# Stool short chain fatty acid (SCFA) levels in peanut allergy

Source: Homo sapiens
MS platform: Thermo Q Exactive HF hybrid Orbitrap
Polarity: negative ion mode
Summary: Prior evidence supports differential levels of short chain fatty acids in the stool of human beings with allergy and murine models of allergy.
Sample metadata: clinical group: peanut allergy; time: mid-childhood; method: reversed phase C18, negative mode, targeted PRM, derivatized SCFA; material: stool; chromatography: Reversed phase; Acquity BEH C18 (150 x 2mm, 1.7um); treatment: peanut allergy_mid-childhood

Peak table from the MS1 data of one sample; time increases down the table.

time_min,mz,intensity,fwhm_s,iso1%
8.95,305.099,7.7e3,4,-
8.95,410.879,4.9e3,23,-
8.96,377.219,7.6e3,14,-
8.96,271.902,5.3e3,47,-
8.96,174.996,2.0e4,5,-
8.96,235.992,1.2e4,3,-
8.96,181.017,9.2e3,3,-
8.96,171.019,5.1e3,4,-
8.97,300.920,5.4e3,10,-
8.97,447.128,5.3e3,4,-
8.97,301.919,2.2e4,60,-
8.97,182.921,1.1e4,27,-
8.97,402.090,1.0e4,3,-
8.97,456.863,5.3e3,22,-
8.98,380.108,8.0e3,4,-
8.98,230.900,5.8e3,34,-
8.98,302.092,2.3e4,4,18
8.98,363.006,2.3e4,3,-
8.98,411.038,1.0e4,3,-
8.98,396.073,7.8e3,3,-
8.98,457.204,6.3e3,3,-
8.98,336.168,5.9e3,3,-
8.98,365.004,1.4e4,4,-
8.98,267.113,9.0e3,3,-
8.98,209.919,7.1e3,49,-
8.98,226.928,5.1e3,14,-
8.99,330.114,8.0e3,3,-
8.99,174.002,7.4e3,19,-
8.99,366.931,5.1e3,16,-
8.99,344.145,2.9e4,3,20
8.99,164.046,8.2e3,59,-
8.99,249.905,5.9e3,13,-
9.00,341.126,1.8e4,2,-
9.00,365.890,6.5e3,3,-
9.00,310.161,5.1e3,3,-
9.01,457.112,5.4e3,2,-
9.01,165.894,1.1e4,34,-
9.01,393.173,9.7e3,26,-
9.01,160.841,5.8e3,37,-
9.02,267.848,7.0e3,57,-
9.02,420.860,5.0e3,15,-
9.02,345.902,2.3e4,62,-
9.02,401.883,5.3e3,16,-
9.03,268.077,1.4e4,4,-
9.03,174.914,2.2e4,13,-
9.03,344.980,1.6e4,9,-
9.03,180.929,1.0e4,18,-
9.03,339.912,8.4e3,9,-
9.03,284.933,5.3e3,3,-
9.03,261.920,5.3e3,10,-
9.03,188.907,4.9e3,3,-
9.04,174.998,1.9e4,3,-
9.04,219.863,5.7e3,9,-
9.04,281.003,8.3e3,22,-
9.05,243.010,5.0e3,3,-
9.06,468.898,5.5e3,3,-
9.06,242.876,6.4e3,46,-
9.07,225.916,6.2e3,57,-
9.07,229.874,9.6e3,59,-
9.07,210.937,6.3e3,18,-
9.07,168.923,5.0e3,13,-
9.08,297.993,9.7e3,15,-
9.08,215.010,2.8e4,2,-
9.08,170.870,5.4e3,2,-
9.08,416.848,5.1e3,4,-
9.08,405.173,6.7e3,3,-
9.09,342.178,1.1e4,3,-
9.09,265.851,9.5e3,33,-
9.09,196.947,6.7e3,6,-
9.09,388.183,1.3e4,3,-
9.10,261.851,1.4e4,35,-
9.10,320.891,1.1e4,12,-
9.10,470.144,8.7e3,3,-
9.10,256.921,5.5e3,27,-
9.10,317.893,5.1e3,32,-
9.10,196.025,5.1e3,4,-
9.10,174.998,1.7e4,2,-
9.10,214.019,1.6e4,26,-
9.10,235.994,9.6e3,6,-
9.10,184.008,5.3e3,2,-
9.10,162.838,5.3e3,4,-
9.10,363.876,5.2e3,29,-
9.11,374.204,9.1e3,3,-
9.11,181.016,8.0e3,4,-
9.11,183.913,5.1e3,13,-
9.12,174.996,1.7e4,3,-
9.12,246.158,8.2e3,3,-
9.12,344.050,8.2e3,3,-
9.12,359.154,7.2e3,3,-
9.12,478.126,5.3e3,2,-
9.12,291.167,9.1e3,3,-
9.12,280.131,7.6e3,3,-
9.12,307.151,7.5e3,4,-
9.12,323.910,7.0e3,57,-
9.13,205.839,1.8e4,58,-
9.13,283.135,1.7e4,3,-
9.13,307.891,1.5e4,59,-
9.13,398.887,9.5e3,6,-
9.13,163.897,2.8e4,58,-
9.13,436.878,1.5e4,60,-
